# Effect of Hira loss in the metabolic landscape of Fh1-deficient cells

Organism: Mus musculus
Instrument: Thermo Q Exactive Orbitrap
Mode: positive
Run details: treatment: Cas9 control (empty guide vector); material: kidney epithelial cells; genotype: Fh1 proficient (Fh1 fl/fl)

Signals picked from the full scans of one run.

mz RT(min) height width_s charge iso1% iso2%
101.071 0.18 1.6e7 40 - - -
74.097 0.18 1.3e7 21 - - -
95.060 0.81 3.5e6 5 - - -
101.071 0.97 1.4e7 11 - - -
95.060 0.99 4.1e6 12 - - -
166.097 1.03 6.1e6 24 - - -
143.081 1.03 5.2e6 12 - - -
125.071 1.03 3.0e6 16 - - -
143.081 1.11 5.1e6 5 - - -
95.060 1.13 3.9e6 11 - - -
74.097 1.17 3.1e6 11 - - -
750.541 1.28 3.7e6 14 - - -
391.284 1.30 1.5e8 14 1 26 4
436.342 1.30 3.0e7 13 1 26 5
149.023 1.30 1.5e7 15 1 10 -
84.284 1.30 3.5e6 6 - - -
748.525 1.30 3.3e6 10 1 49 -
81.393 1.30 3.2e6 6 - - -
190.050 1.32 4.0e6 16 1 14 -
808.583 1.34 2.5e7 13 1 48 -
782.568 1.34 2.0e7 13 1 43 -
806.568 1.34 1.3e7 14 1 51 -
832.584 1.34 6.9e6 13 1 54 -
766.573 1.34 6.4e6 14 1 54 -
818.603 1.34 3.6e6 15 1 65 -
754.537 1.34 3.5e6 13 1 45 -
724.527 1.34 3.1e6 12 1 48 -
758.568 1.36 1.2e8 15 1 46 -
732.553 1.36 1.1e8 15 1 43 13
760.583 1.36 9.5e7 17 1 44 12
786.599 1.36 9.1e7 17 1 50 17
730.537 1.36 3.7e7 14 1 45 -
784.583 1.36 2.6e7 15 1 47 -
704.522 1.36 2.3e7 13 1 41 -
810.598 1.36 1.7e7 15 1 50 -
756.553 1.36 1.6e7 14 1 42 -
794.604 1.36 1.5e7 15 1 47 -
744.589 1.36 1.3e7 16 1 50 -
706.537 1.36 1.1e7 15 1 41 10
746.568 1.36 1.1e7 16 1 50 11
768.588 1.36 1.0e7 17 1 53 -
792.587 1.36 9.5e6 14 1 56 -
772.583 1.36 9.4e6 14 1 51 -
834.599 1.36 8.8e6 14 1 65 -
812.613 1.36 8.1e6 16 - - -
780.553 1.36 7.3e6 13 1 60 -
744.553 1.36 6.8e6 15 1 51 -
718.537 1.36 6.6e6 14 1 40 -
716.558 1.36 6.2e6 16 1 44 -
770.603 1.36 6.1e6 17 1 48 -
772.620 1.36 5.6e6 19 1 47 -
836.613 1.36 5.1e6 16 1 46 -
81.394 1.36 4.7e6 12 - - -
690.541 1.36 4.4e6 16 1 47 -
742.573 1.36 3.9e6 14 1 42 -
87.399 1.36 3.9e6 14 - - -
820.618 1.36 3.8e6 15 1 73 -
84.508 1.36 3.7e6 15 - - -
728.522 1.36 3.4e6 13 1 42 -
678.506 1.36 3.4e6 14 1 35 -
814.629 1.36 3.0e6 42 1 50 -
718.573 1.38 1.9e7 17 1 44 13
408.368 1.42 8.2e6 13 1 26 5
279.159 1.42 5.8e6 16 1 22 -
701.558 1.42 5.1e6 13 1 40 -
436.399 1.42 4.5e6 16 1 27 -
813.618 1.42 3.8e6 19 - - -
442.316 1.42 3.3e6 10 1 30 -
774.597 1.42 3.1e6 17 - - -
414.284 1.44 2.0e7 12 1 24 4
703.574 1.44 1.6e7 15 1 40 -
746.604 1.44 1.2e7 32 1 52 13
341.195 1.44 5.5e6 12 1 22 -
397.258 1.44 5.5e6 10 1 24 -
434.383 1.44 4.6e6 15 1 30 -
391.341 1.44 3.5e6 14 1 26 -
183.078 1.47 1.6e7 7 1 7 -
522.355 1.47 7.8e6 9 1 33 -
496.339 1.49 1.3e7 8 1 25 4
524.371 1.49 7.0e6 10 1 29 6
192.138 1.51 2.7e6 7 - - -
318.300 1.55 6.6e6 16 1 18 -
343.295 1.55 5.5e6 5 - - -
176.074 1.57 2.5e7 3 - - -
190.090 1.57 6.9e6 5 - - -
239.149 1.57 4.2e6 3 - - -
300.201 1.57 3.7e6 5 - - -
239.139 1.57 3.0e6 5 - - -
247.166 1.59 4.9e6 5 - - -
185.097 1.61 3.5e7 6 1 11 1
110.065 1.61 1.4e7 6 - - -
123.096 1.61 4.9e6 6 - - -
104.070 1.63 1.1e7 15 1 5 -
246.170 1.63 3.3e6 8 - - -
369.351 1.69 5.5e6 22 1 35 5
220.118 1.71 5.3e7 8 1 10 1
232.154 1.71 2.6e7 9 1 11 -
300.289 1.71 3.9e6 50 1 22 -
212.095 1.72 6.6e8 24 1 7 4
171.113 1.72 5.0e7 18 1 9 -
194.084 1.72 1.6e7 22 1 8 6
101.071 1.72 1.5e7 24 1 5 -
273.090 1.72 1.1e7 19 1 16 -
198.087 1.72 9.5e6 8 1 9 4
186.123 1.72 7.3e6 20 1 10 -
274.273 1.72 6.8e6 22 1 19 -
114.091 1.72 4.7e6 20 - - -
125.071 1.72 4.3e6 9 - - -
95.060 1.72 4.2e6 30 - - -
246.242 1.72 2.9e6 27 - - -
112.087 1.80 7.3e6 21 - - -
218.138 1.84 1.1e7 10 1 11 -
423.182 1.84 4.6e6 23 1 16 -
104.070 1.86 8.1e6 6 - - -
234.077 1.86 8.1e6 30 - - -
185.128 1.88 4.1e6 38 - - -
445.164 1.90 3.2e6 20 1 16 8
123.055 1.96 9.6e6 10 - - -
123.055 2.15 2.0e7 17 1 6 -
428.275 2.50 2.9e6 30 1 22 -
166.097 2.52 1.2e7 16 1 8 -
143.082 2.52 9.5e6 18 1 6 -
189.113 2.52 7.5e6 15 1 10 -
400.244 2.52 4.0e6 35 1 19 -
703.574 2.54 3.1e6 16 1 45 11
302.305 2.56 6.7e6 6 1 18 -
522.355 2.56 2.9e6 6 1 28 -
101.071 2.58 4.0e7 53 1 7 -
124.087 2.58 3.9e7 5 1 7 1
247.166 2.58 2.1e7 3 - - -
239.139 2.58 8.2e6 5 1 13 -
176.074 2.58 7.9e6 3 - - -
496.339 2.58 7.4e6 5 1 28 -
262.143 2.58 5.0e6 3 - - -
225.134 2.58 4.3e6 5 - - -
202.180 2.58 3.4e6 3 - - -
134.081 2.58 3.4e6 5 - - -
123.055 2.60 1.2e8 5 1 6 -
185.097 2.60 6.4e7 5 - - -
298.096 2.60 2.6e7 5 - - -
118.086 2.60 2.4e7 5 1 5 -
326.378 2.60 2.4e7 5 - - -
125.071 2.60 1.1e7 5 - - -
83.060 2.60 8.0e6 37 - - -
229.154 2.60 6.6e6 6 - - -
228.123 2.60 5.1e6 3 - - -
187.108 2.60 4.9e6 5 - - -
189.123 2.60 4.8e6 3 - - -
210.079 2.60 4.0e6 3 - - -
167.093 2.60 3.6e6 6 - - -
332.331 2.62 8.2e6 7 1 21 -
246.170 2.62 7.3e6 5 - - -
104.071 2.62 6.3e6 6 - - -
146.027 2.62 5.3e6 3 - - -
168.066 2.64 3.6e6 6 - - -
144.982 2.64 2.9e6 60 - - -
271.074 2.64 2.8e6 5 - - -
170.081 2.66 4.2e8 6 1 9 1
152.071 2.66 2.7e7 6 1 8 -
118.123 2.66 4.8e6 7 - - -
134.060 2.66 3.6e6 5 1 7 -
347.140 2.66 3.4e6 5 - - -
304.299 2.67 1.0e7 16 1 24 3
95.060 2.67 7.6e6 7 1 5 -
112.087 2.69 1.3e7 26 1 6 -
83.060 2.69 9.2e6 26 - - -
104.071 2.69 7.5e6 36 - - -
90.091 2.69 3.6e6 10 - - -
74.097 2.69 3.1e6 8 - - -
232.154 2.73 5.4e7 7 1 12 1
95.060 2.75 5.9e6 21 - - -
220.118 2.89 7.2e7 9 1 10 1
242.100 2.89 4.3e6 9 1 9 -
120.081 2.93 4.8e6 9 - - -
198.087 3.06 1.9e7 8 1 8 1
136.062 3.14 7.2e6 8 1 5 -
210.134 3.18 1.1e7 10 1 8 -
112.087 3.18 5.4e6 10 - - -
218.138 3.20 3.3e7 12 1 11 1
132.102 3.22 3.2e6 8 - - -
115.063 3.26 2.9e6 6 - - -
114.066 3.28 2.0e8 10 1 6 -
227.125 3.28 1.7e7 7 1 9 -
325.153 3.28 1.3e7 12 1 12 4
132.102 3.30 4.9e6 5 - - -
130.050 3.30 3.3e6 23 - - -
124.087 3.33 5.2e6 15 - - -
104.071 3.35 5.2e6 10 - - -
141.066 3.35 3.3e6 12 - - -
118.086 3.35 2.9e6 7 - - -
132.102 3.41 1.2e7 7 - - -
112.087 3.41 4.7e6 9 - - -
131.049 3.43 3.5e6 5 1 5 -
118.086 3.45 6.9e6 6 - - -
103.054 3.45 6.1e6 6 1 11 -
190.086 3.45 4.7e6 9 1 12 -
166.086 3.47 8.3e8 9 1 10 -
120.081 3.47 2.8e8 9 1 0 -
121.084 3.47 2.5e7 9 1 4 -
207.113 3.47 9.2e6 10 1 10 -
377.173 3.47 5.7e6 12 1 16 3
118.065 3.47 5.6e6 9 1 8 10
149.060 3.47 4.7e6 9 1 8 -
144.081 3.47 3.8e6 9 1 12 -
548.296 3.47 3.4e6 13 1 31 -
167.083 3.49 3.0e6 10 - - -
234.077 3.51 7.7e6 142 1 8 6
104.071 3.62 6.9e6 7 - - -
101.071 3.64 1.9e7 47 - - -
112.087 3.64 6.4e6 10 - - -
95.060 3.64 3.6e6 50 - - -
137.046 3.68 5.2e6 5 - - -
133.105 3.70 3.4e6 5 - - -
124.087 3.72 5.2e6 8 - - -
137.046 3.74 1.1e7 8 1 6 5
166.097 3.74 9.1e6 77 1 8 1
143.081 3.74 6.6e6 31 1 8 -
104.071 3.74 6.6e6 13 1 5 -
112.087 3.74 5.7e6 13 - - -
148.097 3.74 3.0e6 9 - - -
124.087 3.76 6.7e6 20 - - -
86.096 3.80 2.1e7 8 - - -
83.060 3.89 5.7e6 9 - - -
132.102 3.93 9.5e8 10 1 0 -
86.096 3.93 1.5e8 6 1 5 -
133.105 3.93 6.3e7 10 1 3 -
130.050 3.93 1.6e7 13 1 4 -
83.060 3.93 9.8e6 15 - - -
173.128 3.93 9.5e6 15 1 10 -
104.071 3.93 9.1e6 6 - - -
95.060 3.93 4.9e6 13 - - -
86.096 3.97 8.2e7 9 1 10 -
219.097 4.01 6.1e6 16 1 10 -
204.123 4.03 4.7e7 15 1 9 -
150.058 4.07 3.0e6 8 - - -
124.087 4.12 5.4e6 17 1 6 -
112.087 4.14 5.7e6 21 - - -
95.060 4.14 3.1e6 23 1 8 -
118.083 4.22 5.0e6 12 - - -
127.073 4.22 3.2e6 10 - - -
118.091 4.24 5.5e6 15 - - -
119.089 4.28 4.2e7 16 1 8 -
235.165 4.28 4.2e6 12 1 14 3
189.087 4.28 2.9e6 20 - - -
118.086 4.30 7.4e8 16 1 0 -
343.189 4.30 3.4e6 21 1 20 -
86.096 4.32 8.9e7 8 1 6 -
132.097 4.32 3.3e6 14 - - -
132.106 4.32 3.1e6 12 - - -
83.060 4.34 8.0e6 15 - - -
514.312 4.34 4.1e6 43 - - -
104.071 4.39 5.0e6 6 - - -
104.071 4.45 5.1e6 8 - - -
86.096 4.51 1.5e7 6 - - -
150.058 4.59 3.5e8 15 1 0 5
133.032 4.59 6.3e7 15 1 5 5
151.062 4.59 1.9e7 15 1 7 5
104.053 4.59 1.3e7 15 1 5 5
104.071 4.59 5.3e6 7 - - -
361.145 4.59 5.1e6 14 1 11 11
86.096 4.59 4.1e6 8 - - -
83.060 4.65 7.8e6 46 - - -
104.071 4.65 6.0e6 12 - - -
132.102 4.76 6.2e6 6 - - -
143.081 4.78 5.7e6 37 - - -
123.055 4.78 4.8e6 56 - - -
423.182 4.86 4.6e6 86 1 15 10
205.097 4.88 7.2e7 15 1 11 -
188.071 4.88 3.8e7 15 1 11 1
416.184 4.88 7.8e6 15 1 20 3
104.071 4.88 6.6e6 8 - - -
104.071 5.07 7.8e6 12 - - -
124.087 5.07 5.8e6 47 - - -
95.060 5.07 4.6e6 47 - - -
143.081 5.17 6.0e6 25 - - -
104.071 5.19 9.2e6 6 1 4 -
101.071 5.33 1.9e7 89 - - -
72.081 5.33 1.0e7 8 - - -
112.087 5.33 8.8e6 63 - - -
104.071 5.33 8.5e6 14 - - -
83.060 5.33 8.1e6 11 - - -
143.081 5.33 5.5e6 43 - - -
95.060 5.33 4.8e6 21 1 6 -
126.136 5.37 1.5e7 7 - - -
194.084 5.43 8.4e6 121 - - -
80.131 5.48 7.5e6 7 - - -
72.081 5.54 3.3e7 7 1 5 -
83.060 5.54 8.6e6 6 - - -
118.086 5.56 3.1e8 17 1 6 -
112.087 5.56 6.6e6 15 - - -
104.071 5.56 5.8e6 10 - - -
500.296 5.56 3.7e6 26 - - -
171.113 5.58 2.5e7 284 - - -
159.113 5.58 4.8e6 17 1 8 -
130.086 5.58 2.8e6 19 1 10 -
126.136 5.66 1.0e8 17 1 6 1
80.131 5.66 1.6e7 12 1 4 -
124.087 5.68 4.6e6 14 - - -
119.090 5.70 8.0e6 5 - - -
112.087 5.70 4.5e6 8 - - -
244.094 5.76 1.5e7 24 1 7 2
83.060 5.76 7.4e6 16 - - -
104.071 5.76 5.1e6 15 - - -
70.065 5.87 8.7e6 4 - - -
90.091 5.87 3.0e6 44 1 6 -
327.158 5.97 1.9e7 41 - - -
79.021 5.97 3.2e6 13 - - -
83.060 5.99 8.8e6 19 - - -
116.071 6.01 1.2e9 12 1 0 -
70.065 6.01 1.8e7 12 - - -
117.074 6.03 6.7e7 23 1 8 -
231.134 6.05 2.8e6 21 - - -
117.067 6.07 4.1e6 15 - - -
116.071 6.12 1.1e9 9 - - -
157.097 6.16 6.8e6 24 1 9 -
101.071 6.24 1.7e7 72 - - -
112.087 6.24 5.8e6 7 - - -
117.068 6.24 2.8e6 8 - - -
70.065 6.28 9.4e6 7 - - -
83.060 6.28 7.5e6 34 - - -
104.071 6.30 3.3e6 6 - - -
143.081 6.42 5.8e6 11 - - -
95.060 6.42 4.7e6 35 - - -
124.087 6.49 6.5e6 58 - - -
143.081 6.49 6.1e6 5 - - -
125.071 6.49 3.4e6 45 1 9 -
146.081 6.49 3.2e6 18 1 8 -
134.081 6.49 2.7e6 18 1 7 12
104.071 6.51 7.0e6 14 - - -
112.087 6.57 7.4e6 21 - - -
143.081 6.57 5.8e6 6 - - -
122.081 6.67 1.1e7 13 - - -
333.168 6.69 1.1e7 16 1 12 4
143.081 6.73 5.0e6 15 - - -
423.182 6.75 7.0e6 28 1 15 8
112.087 6.79 5.0e6 12 - - -
170.092 6.82 1.2e7 49 - - -
128.070 6.82 2.7e6 13 - - -
124.087 6.84 6.0e6 21 1 8 -
83.060 6.86 8.1e6 8 - - -
136.076 6.88 1.3e7 9 - - -
234.077 6.88 1.3e7 28 1 8 5
445.164 6.88 3.3e6 28 - - -
393.168 6.90 4.3e6 21 1 20 -
212.103 6.92 3.0e6 35 - - -
147.044 6.94 3.3e6 5 - - -
212.105 6.94 3.2e6 42 - - -
136.076 6.96 1.7e7 5 - - -
182.081 7.02 1.5e8 25 1 10 1
162.112 7.02 8.1e7 23 1 7 -
165.054 7.02 2.4e7 27 1 11 -
136.076 7.02 1.8e7 15 - - -
147.044 7.02 3.6e6 17 1 10 -
119.049 7.04 4.1e6 22 1 9 -
83.060 7.05 6.8e6 6 - - -
383.217 7.05 2.9e6 62 - - -
116.070 7.09 1.9e7 5 1 6 5
123.044 7.09 6.8e6 23 - - -
118.086 7.09 4.2e6 5 - - -
212.087 7.09 3.2e6 17 - - -
146.117 7.19 2.2e7 22 - - -
116.070 7.25 6.2e6 7 - - -
183.086 7.63 3.7e6 19 1 8 -
499.056 7.65 3.4e6 34 1 6 75
713.065 7.67 1.9e7 31 1 9 77
711.068 7.67 1.6e7 32 1 10 -
717.059 7.67 8.4e6 32 1 7 40
709.071 7.67 7.6e6 32 1 9 -
446.053 7.67 3.5e6 32 - - -
338.049 7.71 3.1e6 31 - - -
205.068 7.79 5.9e6 6 1 7 -
175.108 7.90 1.5e7 14 1 8 -
124.087 7.90 7.1e6 58 - - -
198.089 7.90 6.9e6 20 1 6 -
143.081 7.90 5.7e6 24 - - -
186.124 7.90 4.7e6 81 - - -
170.092 7.90 3.7e6 38 - - -
125.071 7.90 3.3e6 27 1 8 -
95.060 7.92 4.5e6 12 - - -
166.053 7.92 4.3e6 13 1 7 5
101.071 7.98 2.4e7 58 1 4 -
104.070 7.98 1.5e7 16 - - -
112.087 7.98 1.1e7 15 1 6 -
83.060 7.98 9.8e6 55 - - -
95.060 7.98 7.2e6 14 1 5 -
112.087 8.08 9.9e6 16 - - -
104.070 8.21 1.3e7 8 - - -
83.060 8.21 6.2e6 9 - - -
247.128 8.27 8.8e6 12 1 12 3
124.087 8.27 6.2e6 57 - - -
423.182 8.29 8.9e6 62 1 16 -
382.200 8.29 3.0e6 45 - - -
171.113 8.37 2.8e7 73 - - -
116.070 8.37 7.6e6 5 - - -
315.158 8.37 4.8e6 46 - - -
83.060 8.41 6.3e6 14 - - -
104.070 8.43 1.4e7 5 1 5 -
120.065 8.43 3.3e6 7 - - -
104.070 8.50 1.3e7 6 - - -
445.164 8.50 9.3e6 42 - - -
